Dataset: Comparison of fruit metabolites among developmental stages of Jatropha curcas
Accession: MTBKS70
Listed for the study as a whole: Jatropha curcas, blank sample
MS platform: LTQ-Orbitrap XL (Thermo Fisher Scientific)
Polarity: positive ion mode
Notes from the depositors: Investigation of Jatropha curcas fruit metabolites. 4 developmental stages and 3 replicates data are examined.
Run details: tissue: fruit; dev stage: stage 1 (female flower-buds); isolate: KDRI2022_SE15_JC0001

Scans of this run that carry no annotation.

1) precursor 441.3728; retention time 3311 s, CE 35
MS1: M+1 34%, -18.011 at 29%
175.187 3
193.135 35
194.127 7
201.188 4
205.099 17
206.192 5
217.173 6
219.195 100
220.220 36
288.335 3
405.385 3
406.391 7
423.517 25
424.374 52

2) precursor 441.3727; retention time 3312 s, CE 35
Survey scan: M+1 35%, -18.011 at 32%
175.207 2
177.210 2
189.218 2
193.195 12
201.229 2
205.197 12
217.169 4
219.179 67
229.125 2
395.484 2
405.431 9
413.342 4
423.262 100
424.382 6

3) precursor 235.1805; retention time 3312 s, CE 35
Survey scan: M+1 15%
86.082 100
87.063 6
166.133 1

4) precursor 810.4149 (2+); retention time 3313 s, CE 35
665.827 10
666.555 8
680.095 57
722.440 11
723.052 7
736.561 100
737.413 12
788.134 17
801.791 37
802.554 14
1065.321 9
1164.453 22
1165.525 15
1221.528 11

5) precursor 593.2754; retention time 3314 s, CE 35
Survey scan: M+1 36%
460.499 2
461.312 2
462.434 1
473.373 2
533.307 100
534.334 36
535.302 2
547.266 2
561.346 1
564.238 2
565.289 3
575.304 3

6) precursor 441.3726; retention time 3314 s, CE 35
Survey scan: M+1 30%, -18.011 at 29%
175.172 2
193.157 11
201.217 3
205.184 11
217.178 4
219.136 67
220.221 4
243.296 2
247.115 2
287.293 2
405.368 9
413.482 3
423.331 100
424.406 5

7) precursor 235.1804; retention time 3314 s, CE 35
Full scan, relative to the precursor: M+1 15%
86.050 100
87.105 7
166.173 1

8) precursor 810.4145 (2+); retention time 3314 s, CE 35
666.002 23
680.045 91
680.897 12
722.329 11
723.124 10
736.387 100
737.041 81
788.094 25
801.745 58
802.493 24
1065.379 13
1164.488 35
1165.480 26
1221.556 17

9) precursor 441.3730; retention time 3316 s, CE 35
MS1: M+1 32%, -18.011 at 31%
177.169 1
191.240 3
193.229 18
205.217 15
219.211 82
243.251 1
247.189 2
287.303 3
301.207 2
395.338 2
397.295 1
405.352 11
413.370 4
423.286 100

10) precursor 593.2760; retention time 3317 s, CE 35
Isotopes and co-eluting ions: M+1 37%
460.320 1
461.340 3
473.287 2
533.306 100
534.333 37
535.352 3
547.245 2
561.366 1
564.239 2
565.290 4
575.327 3
576.272 1

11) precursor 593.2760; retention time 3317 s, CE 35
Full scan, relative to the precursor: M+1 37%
461.289 2
462.394 1
473.372 2
492.344 1
515.392 1
533.322 100
534.306 35
535.260 7
547.269 2
561.160 2
564.155 2
565.281 3
566.281 1
575.311 3

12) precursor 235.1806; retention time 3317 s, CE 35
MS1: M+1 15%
86.024 100
87.147 6
166.101 1

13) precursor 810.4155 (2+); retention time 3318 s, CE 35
666.111 28
679.857 60
680.475 41
722.620 26
736.311 100
736.940 85
787.816 15
788.486 15
801.409 11
802.057 64
1065.478 16
1164.437 39
1165.470 19
1221.475 15

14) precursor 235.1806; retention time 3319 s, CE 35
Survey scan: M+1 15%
86.008 100
87.097 6

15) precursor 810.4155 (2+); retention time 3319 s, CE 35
666.105 28
679.884 63
680.520 44
722.637 24
736.318 100
736.968 92
788.143 27
793.572 8
801.912 76
1065.374 16
1164.488 35
1165.538 21
1221.430 18
1222.444 9

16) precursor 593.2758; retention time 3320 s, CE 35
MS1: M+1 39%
460.247 1
461.346 3
473.318 2
487.351 1
492.450 1
533.313 100
534.288 37
535.301 2
547.277 2
561.244 2
564.180 2
565.266 3
575.281 2

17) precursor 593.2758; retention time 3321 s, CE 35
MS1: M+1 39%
460.320 1
461.284 3
473.328 2
492.368 1
515.201 1
533.304 100
534.319 36
535.284 6
547.215 1
561.394 2
564.321 2
565.211 3
575.286 2
576.355 1

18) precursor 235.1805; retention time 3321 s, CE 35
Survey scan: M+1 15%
86.066 100
87.047 6
166.210 1

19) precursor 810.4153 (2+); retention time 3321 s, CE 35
666.009 14
679.832 29
680.452 28
722.424 8
723.107 7
736.587 100
737.478 10
787.856 8
788.623 10
801.944 41
1065.467 8
1164.437 18
1165.540 11
1221.477 8

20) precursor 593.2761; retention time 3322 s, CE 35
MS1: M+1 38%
460.324 1
461.295 3
473.433 1
487.389 1
492.237 1
533.333 100
534.334 34
535.334 3
547.275 2
561.256 2
564.222 2
565.265 4
566.430 1
575.327 2

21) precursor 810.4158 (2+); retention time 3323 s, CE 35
665.877 15
679.864 61
680.481 39
722.366 14
723.043 13
736.363 100
736.982 76
787.831 13
788.486 15
801.957 72
1065.340 14
1164.453 36
1165.553 19
1221.529 17

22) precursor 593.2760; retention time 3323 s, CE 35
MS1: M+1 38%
461.370 2
473.247 1
533.275 100
534.339 33
535.266 3
547.232 2
561.292 2
564.184 1
565.239 3
566.385 1
575.337 2

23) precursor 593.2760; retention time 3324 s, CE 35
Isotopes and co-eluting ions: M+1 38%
460.252 2
461.302 2
473.304 2
492.402 1
515.242 1
533.328 100
534.318 37
535.285 7
547.230 2
561.184 2
564.167 2
565.276 4
575.239 2
576.319 1

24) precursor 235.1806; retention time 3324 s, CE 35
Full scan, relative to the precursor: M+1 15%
86.048 100
87.107 6

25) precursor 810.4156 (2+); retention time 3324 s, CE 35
666.050 15
679.824 32
680.450 28
722.601 15
736.590 100
737.440 7
787.854 8
788.652 8
801.749 33
802.444 13
1065.431 9
1164.468 21
1165.452 11
1221.484 10

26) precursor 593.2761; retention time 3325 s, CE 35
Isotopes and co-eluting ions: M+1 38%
460.301 1
461.341 3
473.297 2
492.331 1
533.317 100
534.315 34
535.363 3
547.358 2
561.284 2
564.212 2
565.318 3
566.276 1
575.302 2

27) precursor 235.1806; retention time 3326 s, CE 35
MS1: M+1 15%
86.048 100
87.167 7
166.181 2

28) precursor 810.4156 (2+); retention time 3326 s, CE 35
666.084 15
679.851 35
680.483 21
722.388 8
723.026 6
736.666 100
787.891 10
788.615 8
801.780 30
802.538 8
1065.424 8
1164.464 19
1165.482 10
1221.524 8

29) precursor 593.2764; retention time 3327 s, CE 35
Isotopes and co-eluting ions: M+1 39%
460.367 1
461.362 2
473.247 2
515.249 1
533.272 100
534.320 35
535.358 2
547.313 2
561.255 2
564.259 2
565.264 3
575.278 3

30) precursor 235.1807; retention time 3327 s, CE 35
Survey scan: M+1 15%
86.021 100
87.078 6
166.038 1

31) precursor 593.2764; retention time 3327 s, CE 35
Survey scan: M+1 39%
460.354 2
461.324 2
473.243 2
533.326 100
534.321 37
535.254 7
547.271 2
561.298 2
564.299 2
565.258 3
566.279 1
575.306 3
576.329 1

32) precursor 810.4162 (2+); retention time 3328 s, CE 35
666.066 13
679.823 34
680.516 23
722.434 9
736.625 100
787.872 11
788.589 5
801.377 6
802.054 31
1065.393 10
1164.469 19
1165.508 11
1221.512 8
1222.513 5

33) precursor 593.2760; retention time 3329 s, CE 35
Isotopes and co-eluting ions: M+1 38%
460.228 1
461.363 2
473.364 2
487.259 1
533.344 100
534.290 33
535.349 2
547.286 2
561.279 2
564.239 2
565.297 3
575.259 3

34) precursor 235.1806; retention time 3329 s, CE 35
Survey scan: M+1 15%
86.025 100
87.044 6
166.182 2

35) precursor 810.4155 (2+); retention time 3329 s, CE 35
666.068 14
679.812 29
680.506 32
722.624 13
736.557 100
737.596 15
788.051 15
793.133 5
801.782 11
1065.472 9
1164.471 19
1165.509 13
1221.471 8
1222.504 5

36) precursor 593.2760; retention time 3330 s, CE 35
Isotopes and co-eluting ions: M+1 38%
461.402 2
462.380 2
474.385 2
533.312 74
534.263 100
535.295 9
547.330 1
548.389 2
562.327 2
564.375 1
565.308 3
566.284 3
575.240 2
576.326 3

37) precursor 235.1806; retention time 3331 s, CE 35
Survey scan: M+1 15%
86.052 100
87.058 6

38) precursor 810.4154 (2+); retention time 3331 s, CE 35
666.293 24
680.036 71
681.028 16
722.632 22
736.316 89
737.072 100
788.003 25
789.167 8
793.278 11
801.725 21
1065.454 16
1164.481 28
1165.486 20
1221.573 11

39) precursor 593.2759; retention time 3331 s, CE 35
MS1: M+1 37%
461.332 2
462.383 2
473.312 2
474.274 2
533.322 66
534.293 100
535.249 13
548.366 2
562.353 2
564.491 1
565.324 3
566.292 3
575.361 1
576.298 2

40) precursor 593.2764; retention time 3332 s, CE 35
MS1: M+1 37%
460.217 1
461.296 2
473.320 2
515.305 1
533.312 100
534.282 35
535.266 2
547.309 2
561.225 2
564.222 2
565.253 3
575.263 2

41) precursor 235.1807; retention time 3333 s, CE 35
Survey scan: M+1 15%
86.062 100
87.126 7
166.177 1

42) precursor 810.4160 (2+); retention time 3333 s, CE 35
666.074 20
679.775 48
680.518 49
722.670 21
736.391 100
737.130 94
787.834 16
788.585 16
793.628 10
802.119 16
1065.478 12
1164.431 33
1165.528 21
1221.499 12

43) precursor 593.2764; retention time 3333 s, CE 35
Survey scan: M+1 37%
461.359 2
462.347 2
473.359 2
533.355 100
534.290 74
535.301 5
547.341 2
561.270 2
562.299 2
564.250 2
565.319 4
566.341 2
575.302 2
576.304 2

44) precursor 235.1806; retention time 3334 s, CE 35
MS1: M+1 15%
86.043 100
87.052 6
166.165 1

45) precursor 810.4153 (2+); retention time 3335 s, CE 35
666.076 17
679.840 34
680.568 30
722.388 7
723.120 8
736.608 100
737.554 23
787.800 8
788.407 7
802.007 13
1065.455 7
1164.468 22
1165.506 12
1221.524 8

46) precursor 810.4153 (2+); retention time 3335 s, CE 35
666.591 12
680.143 71
680.980 12
722.683 17
736.395 58
737.021 100
788.422 24
801.848 50
802.478 31
1065.452 10
1164.434 24
1165.518 19
1221.491 10
1222.550 10

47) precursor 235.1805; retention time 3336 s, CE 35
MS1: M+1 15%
86.055 100
87.056 6
166.040 2

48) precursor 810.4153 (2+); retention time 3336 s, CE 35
666.135 13
680.047 48
681.008 12
722.685 13
736.517 100
737.532 20
788.248 18
793.650 6
801.771 12
1065.451 9
1164.428 20
1165.450 11
1221.417 8
1222.542 4

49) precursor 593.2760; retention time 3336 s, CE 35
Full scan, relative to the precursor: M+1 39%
460.311 1
461.322 3
473.339 2
487.300 1
533.357 100
534.289 36
535.342 2
547.261 2
561.322 2
564.274 2
565.293 3
575.267 3
576.384 1

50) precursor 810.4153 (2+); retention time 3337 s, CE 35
666.147 15
680.180 60
681.040 10
722.715 14
736.657 100
737.530 24
788.227 15
802.064 66
1065.427 9
1066.446 7
1164.455 19
1165.495 16
1221.469 7
1222.553 8

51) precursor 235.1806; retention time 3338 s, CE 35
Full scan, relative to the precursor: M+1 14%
86.055 100
87.050 6
166.134 2

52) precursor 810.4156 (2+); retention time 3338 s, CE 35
665.899 9
666.516 6
679.886 27
680.572 25
722.692 13
736.588 100
737.522 20
787.838 7
788.551 11
801.946 14
1065.440 8
1164.468 19
1165.535 11
1221.467 8

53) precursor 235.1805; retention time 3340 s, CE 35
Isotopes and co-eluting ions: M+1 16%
86.058 100
87.045 6
166.171 1

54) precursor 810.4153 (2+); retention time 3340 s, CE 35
666.051 20
679.844 53
680.543 39
722.565 19
736.270 86
737.087 100
788.099 24
793.178 11
801.897 19
1065.430 14
1164.482 34
1165.474 19
1221.420 11
1222.526 8

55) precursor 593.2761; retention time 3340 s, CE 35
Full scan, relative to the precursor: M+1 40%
460.329 1
461.319 2
473.386 2
533.320 100
534.291 38
535.329 2
547.281 2
561.236 2
564.186 2
565.234 3
566.317 1
575.292 2

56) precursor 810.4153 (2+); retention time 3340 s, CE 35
666.178 14
680.149 60
680.989 16
722.736 13
736.716 100
737.480 35
788.456 21
801.739 23
802.471 45
1066.404 9
1164.467 17
1165.462 22
1221.436 7
1222.460 9

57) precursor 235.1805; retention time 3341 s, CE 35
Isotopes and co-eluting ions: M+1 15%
86.061 100
87.064 6
166.116 1

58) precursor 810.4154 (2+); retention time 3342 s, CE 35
666.047 21
679.818 42
680.564 58
722.644 21
736.389 100
737.032 87
737.954 10
787.754 13
788.557 15
801.848 21
1065.444 13
1164.417 33
1165.445 21
1221.457 13

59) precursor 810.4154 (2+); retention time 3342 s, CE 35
666.100 13
679.761 24
680.518 28
722.673 10
736.586 100
737.571 24
787.916 9
788.733 10
802.052 27
1065.564 10
1164.520 18
1165.519 10
1221.513 7
1222.511 5

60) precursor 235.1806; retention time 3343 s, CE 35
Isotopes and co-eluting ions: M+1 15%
86.067 100
87.032 6
166.053 1

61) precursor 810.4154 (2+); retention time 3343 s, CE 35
665.821 8
666.629 6
679.775 27
680.486 29
722.715 14
736.589 100
737.521 18
787.816 9
788.654 8
801.712 14
1065.416 8
1164.470 17
1165.517 12
1221.548 7

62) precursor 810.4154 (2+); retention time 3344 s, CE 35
665.864 8
666.614 8
679.851 32
680.703 34
723.123 9
736.586 100
737.421 21
788.543 10
793.617 9
802.052 27
1065.415 7
1164.462 18
1165.464 10
1221.496 7

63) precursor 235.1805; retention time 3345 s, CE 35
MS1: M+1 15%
86.046 100
87.066 5
166.122 1

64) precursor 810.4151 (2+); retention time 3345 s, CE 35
665.809 12
666.545 13
679.874 50
680.556 44
722.575 22
736.349 100
737.140 95
788.048 26
793.251 12
801.753 21
1065.425 13
1164.456 34
1165.471 16
1221.504 12

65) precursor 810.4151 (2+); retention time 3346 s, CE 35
666.135 13
680.050 49
680.982 9
722.661 12
736.624 100
737.581 20
788.060 16
801.832 26
802.651 6
1065.480 7
1164.509 18
1165.442 11
1221.591 6
1222.504 5

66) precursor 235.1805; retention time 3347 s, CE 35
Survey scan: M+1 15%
86.029 100
87.056 6
166.152 2

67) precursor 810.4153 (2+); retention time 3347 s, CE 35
666.081 13
680.063 46
681.056 10
722.614 12
736.558 100
737.540 22
788.076 15
793.240 5
801.776 12
1065.510 7
1164.429 16
1165.461 10
1221.487 6
1222.414 4

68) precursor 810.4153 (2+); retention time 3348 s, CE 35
666.031 10
679.869 32
680.527 26
722.329 6
723.080 9
736.616 100
737.624 20
788.128 16
793.681 6
801.950 33
1065.426 9
1164.463 19
1165.494 10
1221.476 6

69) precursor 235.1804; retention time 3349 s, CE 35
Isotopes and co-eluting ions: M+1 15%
86.045 100
87.146 6

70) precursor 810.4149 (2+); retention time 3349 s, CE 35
665.860 7
666.595 8
679.870 30
680.611 28
722.727 14
736.554 100
737.549 20
787.898 9
788.582 9
793.201 8
801.998 12
1164.441 18
1165.536 12
1221.463 7

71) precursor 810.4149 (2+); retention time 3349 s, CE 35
666.215 15
680.094 50
681.212 10
722.664 12
736.573 100
737.613 25
787.935 11
788.609 7
801.799 24
994.390 5
1065.364 8
1164.468 19
1165.500 12
1221.437 8

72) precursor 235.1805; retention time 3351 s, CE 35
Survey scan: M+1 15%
86.090 100
87.088 7
166.177 1

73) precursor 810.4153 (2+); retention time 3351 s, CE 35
666.116 23
680.100 92
681.092 15
722.666 22
736.395 100
737.096 91
787.813 11
788.542 16
801.815 21
1065.495 14
1164.408 29
1165.467 17
1221.466 12
1222.568 9

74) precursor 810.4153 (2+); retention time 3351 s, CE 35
666.101 19
680.102 74
680.994 9
722.642 21
736.310 84
737.181 100
788.078 24
793.594 9
801.811 37
802.528 12
1065.506 11
1164.480 28
1165.455 18
1221.565 11

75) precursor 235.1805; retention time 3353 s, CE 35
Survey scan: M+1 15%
86.070 100
87.076 5
166.005 2

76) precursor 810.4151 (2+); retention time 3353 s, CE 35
666.081 14
680.069 55
681.142 10
722.625 15
736.575 100
737.501 19
788.067 16
789.160 5
793.285 7
801.847 19
1065.392 8
1164.444 20
1165.514 12
1221.434 7

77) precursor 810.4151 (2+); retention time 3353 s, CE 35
665.794 11
666.490 13
680.073 78
681.079 17
723.117 14
736.384 100
737.050 87
788.092 27
801.793 42
802.554 11
1065.437 15
1164.420 29
1165.501 22
1221.418 11

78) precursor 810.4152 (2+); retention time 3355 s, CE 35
666.106 14
679.870 31
680.660 31
722.637 14
736.608 100
737.533 16
787.825 10
788.579 8
793.521 6
801.866 14
1065.458 8
1164.454 20
1165.471 12
1221.470 8

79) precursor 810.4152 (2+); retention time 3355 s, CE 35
665.848 7
666.583 8
679.907 32
680.555 31
723.064 11
736.668 100
737.442 13
788.131 15
802.012 52
1065.467 9
1164.428 19
1165.490 14
1221.469 8
1222.562 7

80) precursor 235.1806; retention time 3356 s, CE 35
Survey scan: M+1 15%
86.061 100
87.060 6
166.143 1

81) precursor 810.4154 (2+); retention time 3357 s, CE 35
666.094 21
680.086 76
681.097 17
722.654 24
736.391 100
737.102 89
788.045 23
793.634 11
801.723 19
1065.445 13
1066.494 8
1164.494 27
1165.495 19
1221.521 13

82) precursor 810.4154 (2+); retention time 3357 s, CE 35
666.505 14
680.217 64
680.996 19
722.812 14
736.699 100
737.578 34
788.293 16
802.196 60
803.015 9
1066.492 7
1164.431 16
1165.504 20
1166.477 6
1222.591 9

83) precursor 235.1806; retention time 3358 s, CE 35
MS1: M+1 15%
86.068 100
87.041 6
166.104 1

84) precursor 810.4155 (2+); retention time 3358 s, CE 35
666.108 12
680.085 48
681.095 11
722.344 8
723.127 10
736.568 100
737.610 18
787.847 8
788.677 9
801.971 12
1065.410 7
1164.435 18
1165.522 12
1221.470 8

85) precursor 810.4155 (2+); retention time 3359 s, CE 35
666.158 22
680.130 76
681.041 13
722.691 21
736.316 60
737.155 100
788.145 20
801.802 50
802.531 35
1065.471 11
1164.492 22
1165.484 20
1221.519 9
1222.519 11

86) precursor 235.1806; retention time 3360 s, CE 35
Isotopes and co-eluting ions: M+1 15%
86.055 100
87.065 6
166.197 2

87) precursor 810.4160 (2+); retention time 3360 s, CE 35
666.042 19
679.762 43
680.525 49
722.657 23
736.357 100
737.053 90
787.887 15
788.567 15
793.654 10
802.007 18
1065.452 14
1164.488 30
1165.506 19
1221.525 13

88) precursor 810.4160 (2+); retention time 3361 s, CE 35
665.891 7
666.543 10
680.131 53
681.021 11
723.097 14
736.648 100
737.510 17
788.146 12
793.691 7
801.806 38
802.513 25
1065.465 8
1164.444 19
1165.471 13

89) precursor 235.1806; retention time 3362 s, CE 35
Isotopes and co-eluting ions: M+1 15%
86.075 100
87.155 5
166.174 1

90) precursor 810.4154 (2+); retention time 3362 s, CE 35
666.110 14
679.777 30
680.533 34
722.686 15
736.563 100
737.510 21
788.142 16
793.113 8
793.994 5
801.892 17
1065.455 8
1164.432 20
1165.484 12
1221.502 7

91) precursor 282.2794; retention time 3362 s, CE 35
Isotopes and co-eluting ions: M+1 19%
97.037 5
121.088 5
123.066 5
128.148 5
134.044 5
135.110 10
149.133 10
163.184 9
191.192 6
198.201 5
247.272 88
248.274 13
265.202 100
266.210 15
